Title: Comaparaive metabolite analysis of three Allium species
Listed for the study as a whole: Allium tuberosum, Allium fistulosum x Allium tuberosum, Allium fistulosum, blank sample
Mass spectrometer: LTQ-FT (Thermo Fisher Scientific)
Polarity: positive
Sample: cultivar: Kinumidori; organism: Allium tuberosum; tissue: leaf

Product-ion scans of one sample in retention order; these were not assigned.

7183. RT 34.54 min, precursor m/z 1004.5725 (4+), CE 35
1083.701 = 100
984.755 = 63
1175.852 = 38
1121.312 = 34
1064.192 = 20
652.260 = 14
935.840 = 14
765.311 = 13
1199.292 = 11
1085.819 = 11
1113.908 = 11
991.235 = 11
1170.541 = 10
894.244 = 10
1084.587 = 9
489.045 = 9
903.085 = 8
1044.326 = 7

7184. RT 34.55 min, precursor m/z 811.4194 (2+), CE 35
736.584 = 100
680.083 = 53
737.487 = 22
788.139 = 19
1164.641 = 17
722.667 = 13
681.054 = 10
1165.651 = 9
793.782 = 8
665.860 = 7
1065.539 = 6
1222.620 = 6
1221.598 = 6
801.837 = 5
727.667 = 5
666.526 = 5
723.497 = 5
789.066 = 5

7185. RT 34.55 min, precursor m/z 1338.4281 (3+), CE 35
962.525 = 100
1627.680 = 61
898.555 = 38
1246.470 = 37
765.340 = 36
866.436 = 33
879.287 = 32
1221.871 = 22
1108.318 = 18
1080.084 = 16
941.501 = 15
1376.027 = 9
482.590 = 9

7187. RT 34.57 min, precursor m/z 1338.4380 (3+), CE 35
1625.528 = 100
1476.768 = 90
1624.889 = 43
652.238 = 19
1403.241 = 17
1682.037 = 11
1121.578 = 9
765.205 = 9
1044.289 = 8
1476.153 = 8
1353.563 = 7
1198.501 = 6
1626.513 = 5
653.197 = 5
1122.327 = 4

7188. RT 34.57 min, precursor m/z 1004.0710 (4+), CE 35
1083.824 = 100
984.672 = 52
1121.458 = 37
1175.826 = 25
764.978 = 17
651.991 = 15
1198.941 = 13
1064.286 = 11
935.697 = 7
1353.597 = 7
902.772 = 7
488.962 = 6
1113.922 = 6
1084.665 = 6
1061.941 = 4
1023.616 = 4
1213.497 = 4

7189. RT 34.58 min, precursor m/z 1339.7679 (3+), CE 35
1625.891 = 100
1477.411 = 35
1476.620 = 21
652.026 = 10
1624.997 = 9
1682.509 = 9
765.106 = 8
1403.141 = 7
1403.984 = 5

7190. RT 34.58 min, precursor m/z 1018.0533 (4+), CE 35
988.794 = 100
960.559 = 44
984.289 = 37
991.234 = 31
1114.191 = 20
1198.950 = 20
921.753 = 18
1064.435 = 17
971.002 = 15
865.151 = 13
956.125 = 10
981.772 = 10
922.540 = 9
988.160 = 9
990.396 = 9
866.173 = 8
1128.516 = 7
971.806 = 7

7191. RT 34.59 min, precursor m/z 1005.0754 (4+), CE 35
1084.080 = 100
984.912 = 57
1121.772 = 32
765.086 = 20
1176.125 = 18
652.093 = 16
935.778 = 9
1064.726 = 9
902.769 = 8
1198.974 = 7
1353.528 = 6
1044.143 = 6
1083.412 = 6
1113.904 = 5
489.045 = 5
766.150 = 5
653.135 = 5
1064.008 = 5

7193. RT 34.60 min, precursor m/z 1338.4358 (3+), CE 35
1625.337 = 100
1476.810 = 86
1625.979 = 34
652.007 = 16
1403.463 = 15
488.974 = 9
765.097 = 9
1121.586 = 7
1681.784 = 6
1616.920 = 5
1533.599 = 5
1682.497 = 5
1199.462 = 5

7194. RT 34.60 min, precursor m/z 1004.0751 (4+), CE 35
1083.924 = 100
1121.550 = 43
984.914 = 39
1175.960 = 24
935.897 = 23
1114.042 = 17
1170.509 = 17
765.215 = 14
652.107 = 12
1063.984 = 12
1353.426 = 11
1122.490 = 8
489.053 = 6
894.768 = 6
766.228 = 5
1065.024 = 5
943.857 = 5
1199.752 = 5

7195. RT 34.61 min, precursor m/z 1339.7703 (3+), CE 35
1625.876 = 100
1477.172 = 29
1476.542 = 21
1625.013 = 13
652.065 = 11
1477.859 = 10
1682.624 = 8
1403.142 = 6
765.031 = 6
1044.113 = 5

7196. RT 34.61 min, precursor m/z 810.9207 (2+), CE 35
736.543 = 100
680.091 = 47
1164.580 = 18
666.130 = 15
788.040 = 14
722.672 = 13
737.376 = 12
1165.592 = 10
793.229 = 8
1065.490 = 8
1221.641 = 7
728.004 = 6
1066.504 = 5
681.018 = 5
1222.624 = 4
793.996 = 4

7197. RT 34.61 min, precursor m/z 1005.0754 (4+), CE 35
1084.110 = 100
984.843 = 49
1121.659 = 40
1175.979 = 24
765.080 = 23
1083.507 = 22
652.043 = 13
1064.383 = 12
1113.902 = 8
766.160 = 8
935.725 = 8
489.021 = 7
1044.177 = 7
1198.863 = 6
903.205 = 6
1353.493 = 5
653.018 = 5
1085.336 = 4

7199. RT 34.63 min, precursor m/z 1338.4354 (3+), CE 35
1625.369 = 100
1476.651 = 46
651.989 = 9
1681.801 = 9
765.186 = 7
1477.322 = 6
1403.112 = 6

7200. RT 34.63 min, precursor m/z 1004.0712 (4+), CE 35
1083.816 = 100
984.698 = 52
1121.564 = 26
765.078 = 25
1175.854 = 23
652.104 = 15
1064.682 = 8
1353.626 = 8
990.493 = 8
1063.923 = 8
1199.139 = 7
1114.245 = 7
765.996 = 7
902.742 = 6
1044.143 = 6
1084.653 = 5
935.555 = 5
1113.633 = 5

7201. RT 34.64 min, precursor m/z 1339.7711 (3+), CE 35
1625.826 = 100
1477.419 = 33
1476.595 = 23
652.035 = 10
1682.295 = 8
1403.577 = 8
765.093 = 8
1121.782 = 5
653.147 = 4
489.093 = 4

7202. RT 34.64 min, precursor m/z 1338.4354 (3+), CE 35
1321.847 = 100
1317.074 = 81
1148.956 = 47
1186.179 = 46
1221.697 = 44
1303.912 = 40
1233.280 = 33
1203.841 = 28
703.522 = 23
1476.024 = 17
866.376 = 17
1481.995 = 15
1191.265 = 12
1199.073 = 10

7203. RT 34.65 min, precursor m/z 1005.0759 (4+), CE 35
1084.027 = 100
984.782 = 45
765.069 = 23
1176.111 = 22
1121.828 = 17
652.062 = 12
1083.415 = 10
1064.690 = 8
1198.870 = 8
1121.204 = 8
902.877 = 7
935.991 = 7
1113.827 = 7
489.109 = 6
1044.134 = 5
1064.020 = 5
766.218 = 5
1353.546 = 4

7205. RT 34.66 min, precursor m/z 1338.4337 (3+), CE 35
1625.444 = 100
1476.717 = 58
1624.823 = 25
652.030 = 15
1476.105 = 12
1403.073 = 9
765.288 = 8
489.121 = 6
1681.721 = 6
1121.501 = 5
1044.171 = 4

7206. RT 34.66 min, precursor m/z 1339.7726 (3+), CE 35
1625.836 = 100
1477.437 = 32
1476.637 = 22
651.981 = 10
765.122 = 8
1403.105 = 5
1624.881 = 5
1403.942 = 5
1682.627 = 4
1199.127 = 4

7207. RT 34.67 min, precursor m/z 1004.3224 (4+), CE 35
1083.593 = 100
984.515 = 48
1121.254 = 25
765.058 = 25
652.219 = 21
1113.821 = 21
1064.137 = 20
1175.545 = 15
990.731 = 10
935.622 = 9
1353.366 = 8
1198.664 = 7
1084.573 = 7
1044.221 = 6
489.127 = 5
660.886 = 5
1170.186 = 4
965.974 = 4

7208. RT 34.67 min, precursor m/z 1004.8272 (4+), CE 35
1084.069 = 100
984.941 = 44
1121.794 = 25
765.081 = 22
1176.047 = 17
651.935 = 12
935.958 = 10
1044.012 = 7
1198.722 = 6
1064.401 = 6
766.184 = 6
1114.443 = 5
1199.867 = 5
1063.306 = 4
1113.560 = 4

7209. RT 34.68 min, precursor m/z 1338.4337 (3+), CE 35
1476.428 = 100
962.756 = 76
990.844 = 73
652.197 = 67
720.340 = 66
1478.287 = 63
1320.004 = 41
1279.163 = 33
765.628 = 27
1203.712 = 17
1321.770 = 10
1625.024 = 10

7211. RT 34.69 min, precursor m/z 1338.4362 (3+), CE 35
1625.384 = 100
1476.751 = 48
651.940 = 11
1403.253 = 9
765.081 = 8
1681.741 = 7
1044.300 = 6
1121.465 = 5
1475.955 = 4

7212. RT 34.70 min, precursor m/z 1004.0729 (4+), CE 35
1083.830 = 100
984.744 = 78
1121.683 = 77
652.142 = 32
765.013 = 30
1063.979 = 27
1175.696 = 22
1176.353 = 17
1198.726 = 16
1113.968 = 13
1045.578 = 13
913.453 = 13
489.102 = 12
902.660 = 9
842.422 = 9
944.194 = 9
1199.792 = 8
1062.276 = 7

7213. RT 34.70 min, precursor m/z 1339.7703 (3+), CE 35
1625.792 = 100
1477.355 = 33
1476.615 = 23
652.056 = 11
1624.797 = 9
765.127 = 8
1403.234 = 6
1682.544 = 5
489.017 = 5
1681.929 = 4

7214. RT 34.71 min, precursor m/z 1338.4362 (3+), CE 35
1654.928 = 100
738.678 = 94
1204.427 = 69
763.252 = 35
1764.305 = 33
570.514 = 21
1303.569 = 21
488.698 = 20
807.422 = 15
1137.496 = 13
1113.586 = 13
610.139 = 12
1221.850 = 11

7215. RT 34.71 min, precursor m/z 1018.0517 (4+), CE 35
988.655 = 100
984.157 = 30
960.183 = 21
1199.302 = 18
990.923 = 15
1113.988 = 11
921.690 = 11
970.857 = 10
991.526 = 10
960.936 = 10
981.870 = 10
1064.308 = 8
1065.258 = 8
971.688 = 7
977.518 = 7
786.868 = 6
864.998 = 6
922.831 = 6

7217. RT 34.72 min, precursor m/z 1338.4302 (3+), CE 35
1625.371 = 100
1476.757 = 62
652.139 = 14
1402.983 = 10
1121.604 = 10
764.991 = 9
1044.183 = 9
1198.626 = 7
1353.503 = 7
1626.388 = 5
1616.727 = 5
1681.938 = 4

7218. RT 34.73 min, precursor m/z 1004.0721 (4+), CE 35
1083.753 = 100
1121.579 = 47
984.697 = 43
1175.834 = 32
765.168 = 26
1113.582 = 22
651.964 = 19
1084.506 = 18
1064.059 = 16
943.787 = 14
1198.688 = 11
1199.619 = 11
1065.012 = 10
1031.235 = 10
990.495 = 10
913.541 = 10
1353.951 = 9
1044.230 = 7
